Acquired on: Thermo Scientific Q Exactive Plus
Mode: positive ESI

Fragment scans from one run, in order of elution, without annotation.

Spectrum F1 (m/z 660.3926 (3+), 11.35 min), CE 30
237.0758 100 | 193.0495 64 | 149.0233 23 | 177.1120 20 | 238.0793 13 |
281.1021 12 | 221.1384 10 | 864.0377 10 | 660.3938 10 | 863.5372 9

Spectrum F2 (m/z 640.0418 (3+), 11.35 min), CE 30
237.0758 100 | 133.0858 82 | 193.0495 52 | 177.1120 44 | 149.0233 24 |
221.1384 24 | 281.1020 20 | 199.1251 16 | 238.0791 13 | 243.1516 11

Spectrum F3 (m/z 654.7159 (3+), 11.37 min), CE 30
237.0758 100 | 177.1121 54 | 193.0495 52 | 221.1385 26 | 149.0234 22 |
281.1021 21 | 199.1251 15 | 243.1516 13 | 146.0936 12 | 325.1286 11

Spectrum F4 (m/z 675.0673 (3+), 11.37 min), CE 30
237.0757 100 | 193.0494 54 | 177.1121 23 | 149.0233 22 | 281.1020 14 |
238.0791 13 | 221.1383 11 | 675.0671 11 | 885.5507 10 | 886.0515 9

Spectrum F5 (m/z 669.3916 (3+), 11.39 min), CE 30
237.0758 100 | 193.0495 53 | 177.1120 45 | 221.1385 28 | 149.0233 23 |
281.1021 22 | 199.1252 14 | 238.0792 13 | 325.1282 11 | 243.1514 9

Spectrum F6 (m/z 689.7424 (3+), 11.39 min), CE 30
237.0758 100 | 193.0495 50 | 177.1120 24 | 149.0233 21 | 281.1020 15 |
689.7435 15 | 238.0793 11 | 221.1385 11 | 684.4016 9 | 908.0649 9

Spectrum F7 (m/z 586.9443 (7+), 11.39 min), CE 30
281.1019 100 | 581.3391 77 | 325.1287 68 | 283.1750 55 | 369.1553 53 |
581.6766 49 | 353.2168 46 | 327.2004 37 | 575.6657 34 | 371.2275 29

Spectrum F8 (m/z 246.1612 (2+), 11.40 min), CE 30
85.0285 100 | 57.0705 47 | 86.9901 45 | 370.2958 37 | 58.9956 33 |
105.0006 31 | 223.1586 25 | 314.2316 21 | 71.0860 21 | 69.5736 21

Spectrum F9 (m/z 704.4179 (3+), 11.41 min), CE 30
237.0759 100 | 193.0495 50 | 177.1121 24 | 149.0235 22 | 281.1022 20 |
704.4194 18 | 238.0793 12 | 221.1386 12 | 930.0789 10 | 325.1286 10

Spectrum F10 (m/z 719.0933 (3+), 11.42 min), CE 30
237.0758 100 | 193.0494 51 | 177.1120 21 | 149.0234 20 | 719.0936 20 |
281.1020 20 | 238.0793 12 | 713.7521 11 | 221.1384 10 | 325.1283 8

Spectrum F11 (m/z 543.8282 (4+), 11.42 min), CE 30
237.0758 100 | 193.0495 72 | 177.1120 40 | 221.1384 21 | 199.1253 14 |
238.0792 13 | 719.4297 13 | 719.0931 12 | 281.1018 9 | 719.7621 9

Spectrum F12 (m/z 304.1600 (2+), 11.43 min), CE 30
148.0756 100 | 273.1595 33 | 166.0862 26 | 291.1704 8 | 149.0791 7 |
124.0756 7 | 67.8496 5 | 274.1625 5 | 231.1486 3 | 126.0913 3

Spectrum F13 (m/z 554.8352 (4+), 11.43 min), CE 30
237.0758 100 | 193.0495 72 | 177.1120 35 | 221.1385 17 | 281.1021 15 |
238.0794 14 | 325.1285 11 | 199.1254 10 | 734.1036 8 | 194.0527 7

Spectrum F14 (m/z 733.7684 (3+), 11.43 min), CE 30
237.0759 100 | 193.0496 52 | 733.7706 30 | 281.1023 23 | 177.1122 22 |
728.4282 14 | 238.0792 11 | 221.1386 10 | 325.1287 10 | 974.1064 9

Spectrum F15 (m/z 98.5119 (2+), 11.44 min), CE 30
81.0702 100 | 87.0041 39 | 79.0546 30 | 57.9354 24 | 69.0006 22 |
131.9741 15 | 72.9376 14 | 98.5124 13 | 55.0547 11 | 56.9430 11

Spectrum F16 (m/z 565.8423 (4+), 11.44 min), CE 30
237.0760 100 | 193.0497 65 | 177.1122 34 | 221.1387 18 | 238.0793 14 |
199.1254 13 | 281.1024 11 | 748.7806 10 | 243.1519 8 | 325.1280 8

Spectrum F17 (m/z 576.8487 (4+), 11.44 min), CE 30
237.0760 100 | 193.0496 81 | 177.1122 34 | 221.1387 19 | 281.1023 18 |
238.0793 14 | 199.1253 12 | 325.1287 11 | 194.0530 10 | 763.4556 9

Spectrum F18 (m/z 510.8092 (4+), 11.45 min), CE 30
456.3112 100 | 474.3217 54 | 337.2529 53 | 457.3141 34 | 319.2424 23 |
492.3327 22 | 475.3251 20 | 177.1122 15 | 338.2564 15 | 281.1021 13

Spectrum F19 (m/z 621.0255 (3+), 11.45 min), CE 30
133.0859 100 | 177.1123 57 | 193.0497 54 | 237.0762 35 | 149.0235 34 |
281.1024 30 | 221.1387 27 | 325.1287 20 | 199.1253 16 | 131.0701 11

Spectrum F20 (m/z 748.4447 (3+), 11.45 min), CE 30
237.0760 100 | 193.0496 61 | 748.4464 36 | 281.1023 34 | 177.1122 26 |
325.1285 25 | 238.0794 13 | 743.1049 13 | 742.7679 12 | 369.1549 12

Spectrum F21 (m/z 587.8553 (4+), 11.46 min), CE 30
237.0758 100 | 193.0495 69 | 177.1121 33 | 221.1386 19 | 238.0792 13 |
199.1252 12 | 281.1021 12 | 583.8490 10 | 778.1288 9 | 194.0530 7

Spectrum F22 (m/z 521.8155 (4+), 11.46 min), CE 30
177.1122 100 | 281.1022 86 | 193.0496 72 | 325.1285 55 | 221.1386 52 |
237.0762 48 | 176.0757 48 | 369.1544 40 | 199.1252 37 | 149.0235 33

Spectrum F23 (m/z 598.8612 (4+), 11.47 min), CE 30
237.0760 100 | 193.0496 73 | 177.1122 36 | 221.1386 21 | 281.1023 18 |
238.0794 13 | 199.1253 12 | 325.1284 9 | 594.8564 9 | 792.8065 8

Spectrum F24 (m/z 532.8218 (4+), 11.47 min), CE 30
193.0496 100 | 281.1022 89 | 177.1122 88 | 325.1284 64 | 237.0760 53 |
369.1549 45 | 221.1387 44 | 176.0755 40 | 149.0234 40 | 198.0887 30

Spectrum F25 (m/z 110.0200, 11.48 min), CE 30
67.7891 100 | 97.4250 81 | 67.7931 38 | 56.8453 16 | 50.2665 16 |
99.5673 15 | 87.9824 14 | 78.3464 14 | 69.1531 14 | 61.9926 13

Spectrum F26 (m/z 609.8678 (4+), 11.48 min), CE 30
237.0760 100 | 193.0497 67 | 177.1122 32 | 281.1022 18 | 221.1386 18 |
238.0794 14 | 605.8624 11 | 199.1253 11 | 325.1286 9 | 194.0531 8

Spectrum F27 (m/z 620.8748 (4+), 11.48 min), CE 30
237.0760 100 | 193.0496 74 | 177.1122 36 | 281.1022 20 | 221.1386 19 |
238.0794 14 | 199.1253 12 | 616.8701 12 | 325.1288 11 | 617.1209 8

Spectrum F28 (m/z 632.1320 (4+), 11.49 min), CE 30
237.0760 100 | 193.0497 65 | 177.1122 32 | 221.1386 19 | 627.8760 17 |
281.1022 15 | 238.0793 13 | 199.1252 11 | 627.6255 10 | 628.1264 9

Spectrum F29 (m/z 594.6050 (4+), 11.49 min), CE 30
237.0760 100 | 193.0496 76 | 177.1123 70 | 221.1386 37 | 281.1023 34 |
325.1288 24 | 199.1254 23 | 238.0796 14 | 369.1559 13 | 176.0755 12

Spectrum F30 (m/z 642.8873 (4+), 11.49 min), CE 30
237.0760 100 | 193.0496 73 | 177.1122 33 | 281.1022 19 | 638.8829 17 |
221.1386 17 | 238.0794 13 | 199.1252 11 | 325.1287 10 | 639.1325 10

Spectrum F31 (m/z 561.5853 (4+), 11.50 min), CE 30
193.0496 100 | 177.1122 92 | 237.0761 77 | 281.1022 77 | 325.1285 50 |
221.1384 41 | 176.0757 35 | 369.1551 30 | 199.1253 30 | 198.0888 26

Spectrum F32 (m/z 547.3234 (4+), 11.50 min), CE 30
193.0495 100 | 177.1121 95 | 281.1021 80 | 237.0759 56 | 325.1283 54 |
221.1386 44 | 369.1548 34 | 176.0755 31 | 198.0887 28 | 199.1256 24

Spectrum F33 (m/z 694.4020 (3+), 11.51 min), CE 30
193.0495 100 | 237.0760 79 | 177.1121 65 | 694.4006 62 | 281.1022 62 |
149.0233 42 | 325.1282 35 | 221.1385 29 | 369.1545 22 | 688.7281 22

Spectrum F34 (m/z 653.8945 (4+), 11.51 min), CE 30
237.0759 100 | 193.0495 66 | 649.8884 20 | 281.1022 19 | 221.1385 16 |
238.0793 13 | 649.6385 12 | 325.1283 11 | 650.1388 10 | 199.1253 10

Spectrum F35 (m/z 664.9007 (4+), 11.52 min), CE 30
237.0758 100 | 193.0495 64 | 281.1020 25 | 660.8957 20 | 221.1384 18 |
325.1284 16 | 238.0791 12 | 661.1452 12 | 199.1252 12 | 660.6454 10

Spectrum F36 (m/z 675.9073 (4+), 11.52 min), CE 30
237.0759 100 | 193.0495 62 | 671.9019 25 | 281.1021 19 | 221.1386 16 |
672.1516 15 | 675.9103 15 | 671.6517 13 | 238.0792 13 | 325.1282 10

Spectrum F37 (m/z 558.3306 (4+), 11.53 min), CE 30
193.0495 100 | 237.0759 93 | 177.1121 80 | 281.1020 48 | 221.1388 40 |
325.1282 34 | 199.1250 23 | 176.0754 23 | 369.1548 21 | 243.1512 20

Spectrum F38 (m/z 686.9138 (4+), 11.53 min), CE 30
237.0758 100 | 193.0495 60 | 281.1021 28 | 682.9078 23 | 686.9153 22 |
221.1385 17 | 683.1578 16 | 325.1284 15 | 682.6589 15 | 238.0793 12

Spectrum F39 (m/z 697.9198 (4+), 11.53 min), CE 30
237.0760 100 | 193.0496 64 | 281.1022 25 | 693.9155 24 | 694.1660 17 |
697.9218 17 | 221.1387 16 | 693.6634 15 | 325.1285 12 | 238.0795 12

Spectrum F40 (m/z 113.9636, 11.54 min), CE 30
70.6994 100 | 60.2517 92 | 70.2224 83 | 67.5549 79 | 74.9984 79 |
80.1213 74 | 96.8622 73

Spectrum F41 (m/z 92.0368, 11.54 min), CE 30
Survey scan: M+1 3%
52.0189 100 | 89.0019 40 | 59.9311 16

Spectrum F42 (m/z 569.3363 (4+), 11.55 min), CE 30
193.0495 100 | 237.0759 94 | 177.1121 64 | 281.1019 44 | 221.1386 34 |
325.1284 30 | 199.1251 22 | 176.0756 20 | 369.1552 17 | 243.1512 12

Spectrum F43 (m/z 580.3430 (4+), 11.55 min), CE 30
237.0759 100 | 193.0495 78 | 177.1122 48 | 221.1386 22 | 281.1022 22 |
199.1253 16 | 238.0794 15 | 325.1284 14 | 369.1550 10 | 194.0530 9

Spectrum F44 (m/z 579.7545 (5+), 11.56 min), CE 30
237.0761 100 | 221.1387 29 | 281.1024 28 | 325.1287 18 | 199.1254 17 |
369.1548 13 | 238.0797 13 | 243.1519 12 | 720.1858 10 | 720.4330 8

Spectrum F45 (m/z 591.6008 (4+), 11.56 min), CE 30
237.0760 100 | 193.0496 89 | 177.1122 61 | 343.1659 35 | 281.1021 35 |
221.1387 31 | 325.1286 23 | 199.1256 16 | 176.0758 14 | 238.0796 12

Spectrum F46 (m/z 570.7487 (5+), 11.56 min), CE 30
237.0761 100 | 221.1387 43 | 281.1022 43 | 325.1288 36 | 199.1254 25 |
369.1550 20 | 198.0890 14 | 355.2635 14 | 413.1810 13 | 243.1519 13

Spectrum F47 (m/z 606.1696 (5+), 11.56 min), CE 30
237.0761 100 | 221.1387 25 | 281.1023 24 | 325.1286 15 | 238.0796 12 |
369.1549 10 | 753.2051 10 | 602.7656 9 | 243.1521 8 | 753.4559 7

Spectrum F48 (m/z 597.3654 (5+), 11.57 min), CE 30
237.0761 100 | 281.1024 45 | 221.1388 36 | 325.1286 32 | 369.1553 20 |
238.0798 15 | 593.9617 12 | 243.1516 12 | 265.1649 10 | 413.1807 10

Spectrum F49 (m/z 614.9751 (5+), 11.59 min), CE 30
237.0760 100 | 281.1021 55 | 221.1386 51 | 325.1285 37 | 369.1549 26 |
243.1515 20 | 611.7707 16 | 611.5709 14 | 413.1808 14 | 238.0794 13

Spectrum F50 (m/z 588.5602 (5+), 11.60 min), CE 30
237.0759 100 | 281.1021 47 | 221.1385 38 | 325.1284 35 | 369.1544 19 |
243.1514 17 | 265.1647 13 | 238.0791 11 | 413.1808 10 | 229.6518 9

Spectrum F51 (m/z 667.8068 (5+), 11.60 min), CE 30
237.0761 100 | 281.1023 43 | 664.4012 28 | 325.1286 27 | 664.6014 21 |
369.1550 16 | 667.8046 13 | 238.0795 12 | 243.1518 12 | 265.1647 12

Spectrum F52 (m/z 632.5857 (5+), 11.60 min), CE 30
237.0761 100 | 281.1024 48 | 221.1388 40 | 325.1288 31 | 369.1552 21 |
243.1517 14 | 238.0795 13 | 629.1823 11 | 413.1813 11 | 629.3821 11

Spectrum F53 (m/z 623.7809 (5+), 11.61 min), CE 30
237.0761 100 | 281.1023 40 | 221.1387 39 | 325.1287 27 | 369.1546 17 |
243.1517 15 | 238.0792 15 | 265.1648 10 | 283.1751 8 | 413.1803 8

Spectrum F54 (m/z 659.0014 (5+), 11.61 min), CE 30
237.0761 100 | 281.1024 45 | 325.1286 29 | 655.5971 20 | 369.1546 19 |
243.1517 14 | 238.0794 12 | 655.7933 11 | 265.1647 11 | 413.1812 10

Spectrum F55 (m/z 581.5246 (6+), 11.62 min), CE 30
281.1022 100 | 325.1286 74 | 369.1548 46 | 243.1517 30 | 265.1647 26 |
413.1809 25 | 283.1753 18 | 282.1052 17 | 431.1233 15 | 326.1322 13

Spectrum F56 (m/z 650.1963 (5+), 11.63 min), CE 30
237.0762 100 | 281.1025 40 | 325.1288 26 | 369.1548 17 | 243.1520 13 |
238.0797 11 | 265.1652 10 | 283.1751 9 | 413.1810 8 | 282.1061 6

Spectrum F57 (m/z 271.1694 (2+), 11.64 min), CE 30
85.0285 100 | 67.7826 60 | 271.1690 58 | 95.0855 51 | 81.0700 45 |
97.4230 37 | 67.0548 33 | 60.0814 22 | 109.1010 19 | 149.1329 17

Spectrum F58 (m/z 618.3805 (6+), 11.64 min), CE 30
281.1024 100 | 325.1287 70 | 369.1550 43 | 265.1649 33 | 413.1806 25 |
283.1753 21 | 309.1910 19 | 327.2022 16 | 282.1058 15 | 263.0913 14

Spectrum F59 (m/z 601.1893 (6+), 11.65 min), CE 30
601.1895 100 | 281.1022 25 | 325.1284 18 | 369.1547 11 | 265.1646 8 |
413.1805 6 | 283.1744 5 | 251.6645 4 | 282.1056 4 | 309.1914 4

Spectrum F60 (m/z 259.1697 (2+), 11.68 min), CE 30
85.0286 100 | 57.0705 41 | 88.0394 33 | 144.5669 26 | 162.1127 25 |
69.0704 24 | 71.0860 21 | 60.0814 17 | 55.0548 15 | 95.0856 14

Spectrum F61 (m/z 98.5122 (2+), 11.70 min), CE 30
81.0701 100 | 68.1911 36 | 87.0040 36 | 113.9637 36 | 72.9375 29 |
79.0546 26 | 57.9353 24 | 131.9741 16 | 90.9475 15 | 55.0548 13

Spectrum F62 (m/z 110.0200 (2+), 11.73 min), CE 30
69.8409 100 | 97.4238 64 | 209.9214 59 | 69.8443 58 | 80.6878 57 |
60.3601 46 | 60.2495 45 | 66.7294 44

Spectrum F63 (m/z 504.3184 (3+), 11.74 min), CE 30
207.0653 100 | 133.0858 85 | 110.0362 63 | 163.0389 56 | 177.1122 36 |
409.1835 33 | 427.1937 31 | 193.0495 25 | 445.2041 20 | 121.0648 20

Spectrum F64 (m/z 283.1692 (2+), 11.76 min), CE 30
85.0287 100 | 89.0597 70 | 283.1691 53 | 68.0765 40 | 81.0702 33 |
133.0858 29 | 97.4253 27 | 60.0815 20 | 95.0857 19 | 162.1131 16

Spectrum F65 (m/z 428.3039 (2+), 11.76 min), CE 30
89.0598 100 | 133.0859 69 | 117.0910 65 | 193.0497 25 | 87.0441 22 |
110.0360 22 | 606.4032 21 | 177.1121 19 | 385.0910 19 | 149.0236 19

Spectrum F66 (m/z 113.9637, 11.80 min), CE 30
97.4241 100 | 89.2055 13 | 107.3491 13 | 69.3231 13 | 56.9037 12

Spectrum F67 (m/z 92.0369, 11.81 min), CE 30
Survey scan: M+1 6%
52.0189 100 | 89.0020 67 | 59.9308 28

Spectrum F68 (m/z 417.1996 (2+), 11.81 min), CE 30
206.0577 100 | 206.5592 21 | 325.1286 19 | 184.0443 19 | 303.1154 15 |
89.0598 11 | 385.0928 7 | 325.6300 6 | 429.1186 5 | 184.5464 5

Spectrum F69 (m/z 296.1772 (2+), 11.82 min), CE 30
85.0286 100 | 296.1777 21 | 60.0814 19 | 81.0701 16 | 95.0856 15 |
67.0548 14 | 91.0541 12 | 93.0699 10 | 79.0546 9 | 67.8543 9

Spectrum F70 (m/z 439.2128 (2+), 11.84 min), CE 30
206.0576 100 | 206.5592 28 | 325.1287 27 | 184.0445 22 | 89.0598 19 |
347.1409 14 | 385.0921 10 | 325.6306 9 | 429.1189 8 | 133.0860 8

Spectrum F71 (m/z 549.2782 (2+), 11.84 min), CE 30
193.0496 100 | 89.0598 59 | 110.0363 54 | 237.0760 51 | 149.0235 35 |
133.0859 35 | 429.1184 32 | 385.0919 29 | 206.0576 26 | 435.7385 20

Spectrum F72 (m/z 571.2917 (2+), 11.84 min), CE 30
193.0496 100 | 89.0598 64 | 110.0363 51 | 237.0760 51 | 429.1182 43 |
133.0859 42 | 149.0235 37 | 385.0919 34 | 206.0576 30 | 87.0442 16

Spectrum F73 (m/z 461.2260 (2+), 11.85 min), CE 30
206.0575 100 | 89.0597 27 | 206.5592 26 | 184.0442 24 | 347.1416 23 |
325.1284 17 | 385.0917 13 | 133.0858 10 | 369.1544 10 | 193.0494 10

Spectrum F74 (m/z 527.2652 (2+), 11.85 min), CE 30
206.0575 100 | 89.0598 44 | 184.0442 30 | 133.0858 24 | 193.0495 24 |
206.5592 22 | 385.0919 19 | 110.0363 17 | 443.7072 15 | 435.1938 12

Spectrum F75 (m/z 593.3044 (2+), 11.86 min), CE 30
193.0495 100 | 89.0598 90 | 133.0858 60 | 110.0362 60 | 429.1180 56 |
237.0758 52 | 206.0575 44 | 149.0234 41 | 385.0918 39 | 87.0441 22

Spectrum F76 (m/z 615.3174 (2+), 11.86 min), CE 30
193.0496 100 | 89.0598 100 | 133.0859 72 | 429.1182 69 | 110.0363 62 |
385.0920 50 | 206.0576 49 | 237.0760 48 | 149.0235 41 | 177.1122 30

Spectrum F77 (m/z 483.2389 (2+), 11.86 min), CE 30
162.1125 100 | 206.0574 37 | 117.0909 16 | 89.0597 13 | 184.0442 10 |
206.5591 9 | 424.1786 8 | 175.1327 8 | 369.1544 8 | 347.1413 7

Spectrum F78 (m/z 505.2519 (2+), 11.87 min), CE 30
206.0575 100 | 89.0598 35 | 184.0442 26 | 206.5591 21 | 133.0858 19 |
385.0917 16 | 369.1547 13 | 391.1676 12 | 399.6808 10 | 193.0495 10

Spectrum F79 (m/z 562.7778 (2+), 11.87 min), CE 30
206.0574 100 | 89.0597 84 | 193.0495 62 | 133.0858 56 | 110.0362 44 |
184.0442 37 | 149.0235 29 | 237.0757 27 | 385.0916 25 | 87.0441 24

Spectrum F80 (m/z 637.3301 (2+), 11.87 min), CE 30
89.0597 100 | 133.0858 86 | 193.0495 78 | 429.1179 63 | 206.0574 63 |
110.0362 61 | 385.0916 40 | 237.0758 39 | 149.0233 35 | 177.1120 35

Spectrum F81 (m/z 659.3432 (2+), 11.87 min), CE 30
133.0858 100 | 193.0495 90 | 429.1180 74 | 110.0362 71 | 206.0574 67 |
385.0917 48 | 149.0234 46 | 177.1121 45 | 237.0758 44 | 184.0443 29

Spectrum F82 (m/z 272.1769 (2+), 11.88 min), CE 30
85.0286 100 | 69.0704 68 | 55.0549 51 | 83.0858 41 | 97.1011 36 |
88.0394 24 | 162.1126 24 | 60.0814 23 | 95.0854 21 | 144.5670 17

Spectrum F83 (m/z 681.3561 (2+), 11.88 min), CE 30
133.0859 100 | 206.0576 74 | 193.0497 72 | 110.0363 64 | 429.1183 63 |
385.0920 45 | 177.1122 41 | 149.0235 38 | 237.0760 37 | 184.0443 25

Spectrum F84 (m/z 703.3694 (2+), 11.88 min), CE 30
133.0859 100 | 193.0496 69 | 206.0576 65 | 429.1183 62 | 110.0363 52 |
385.0921 44 | 177.1122 42 | 149.0235 40 | 237.0760 34 | 184.0444 24

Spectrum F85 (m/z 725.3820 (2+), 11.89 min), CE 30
133.0860 100 | 206.0577 72 | 193.0497 69 | 429.1183 61 | 110.0363 49 |
385.0922 48 | 177.1123 41 | 149.0235 36 | 237.0761 34 | 184.0444 25

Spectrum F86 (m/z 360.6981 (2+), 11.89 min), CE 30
84.0445 100 | 130.0498 71 | 360.6985 65 | 85.0285 58 | 591.3479 24 |
81.0702 18 | 67.0549 18 | 60.0814 17 | 68.4728 16 | 95.0856 16

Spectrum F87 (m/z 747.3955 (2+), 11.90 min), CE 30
133.0858 100 | 206.0575 96 | 193.0495 64 | 429.1181 46 | 110.0362 45 |
385.0919 43 | 177.1121 41 | 184.0443 37 | 149.0234 34 | 237.0759 27

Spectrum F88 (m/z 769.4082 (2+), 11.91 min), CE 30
133.0859 100 | 206.0575 84 | 193.0495 66 | 429.1181 55 | 385.0919 47 |
177.1122 41 | 110.0362 41 | 149.0235 37 | 184.0442 30 | 237.0760 28

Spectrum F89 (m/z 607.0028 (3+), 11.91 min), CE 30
206.0575 100 | 133.0858 57 | 193.0496 48 | 184.0443 30 | 177.1122 28 |
385.0919 26 | 149.0234 23 | 206.5592 23 | 429.1184 21 | 237.0759 20

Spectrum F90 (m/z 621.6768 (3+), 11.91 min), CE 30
206.0574 100 | 133.0858 54 | 193.0495 49 | 177.1121 29 | 184.0442 28 |
385.0918 27 | 429.1181 23 | 149.0234 23 | 206.5592 23 | 237.0759 22

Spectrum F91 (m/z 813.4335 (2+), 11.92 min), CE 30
133.0858 100 | 206.0575 92 | 193.0495 57 | 385.0918 50 | 429.1180 49 |
177.1121 42 | 184.0443 41 | 149.0234 33 | 206.5592 26 | 237.0758 26

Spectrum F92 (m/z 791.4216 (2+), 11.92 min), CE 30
206.0575 100 | 133.0859 95 | 193.0496 50 | 177.1122 43 | 385.0919 39 |
429.1182 37 | 184.0443 35 | 110.0363 33 | 149.0235 24 | 206.5593 24

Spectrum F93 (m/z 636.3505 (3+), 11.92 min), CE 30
206.0575 100 | 133.0859 50 | 193.0496 32 | 184.0443 32 | 177.1122 26 |
206.5592 24 | 385.0919 22 | 429.1183 18 | 149.0235 16 | 237.0759 14

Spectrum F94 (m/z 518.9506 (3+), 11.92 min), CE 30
206.0574 100 | 184.0443 28 | 133.0858 27 | 206.5592 20 | 385.0920 15 |
193.0495 12 | 177.1121 11 | 429.1183 8 | 473.1448 8 | 110.0363 8

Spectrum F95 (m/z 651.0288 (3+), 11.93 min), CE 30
206.0575 100 | 193.0496 32 | 184.0443 31 | 177.1122 25 | 385.0918 23 |
206.5592 21 | 429.1182 17 | 149.0235 15 | 237.0759 14 | 162.0312 12

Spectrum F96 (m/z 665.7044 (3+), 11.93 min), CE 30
206.0575 100 | 184.0443 30 | 193.0495 29 | 177.1122 24 | 206.5592 23 |
385.0920 22 | 429.1183 16 | 237.0760 14 | 149.0235 13 | 221.1386 12

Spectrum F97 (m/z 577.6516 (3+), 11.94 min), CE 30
206.0575 100 | 133.0858 42 | 184.0442 31 | 206.5591 24 | 177.1121 19 |
193.0495 19 | 385.0920 15 | 149.0234 12 | 162.0312 10 | 429.1184 9

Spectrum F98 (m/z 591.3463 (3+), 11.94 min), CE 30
591.3466 100 | 206.0575 67 | 133.0858 37 | 184.0442 21 | 177.1121 19 |
206.5591 15 | 193.0495 13 | 385.0918 10 | 221.1385 8 | 130.0862 8

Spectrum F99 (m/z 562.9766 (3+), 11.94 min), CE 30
206.0576 100 | 133.0859 34 | 184.0444 30 | 206.5594 22 | 193.0496 18 |
385.0919 16 | 177.1122 16 | 149.0235 11 | 162.0313 10 | 473.1442 8

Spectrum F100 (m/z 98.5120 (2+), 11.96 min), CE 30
87.0041 100 | 72.9376 82 | 113.9637 80 | 81.0702 71 | 57.9354 65 |
131.9743 54 | 90.9478 36 | 56.9428 34 | 98.5118 28 | 79.0546 24
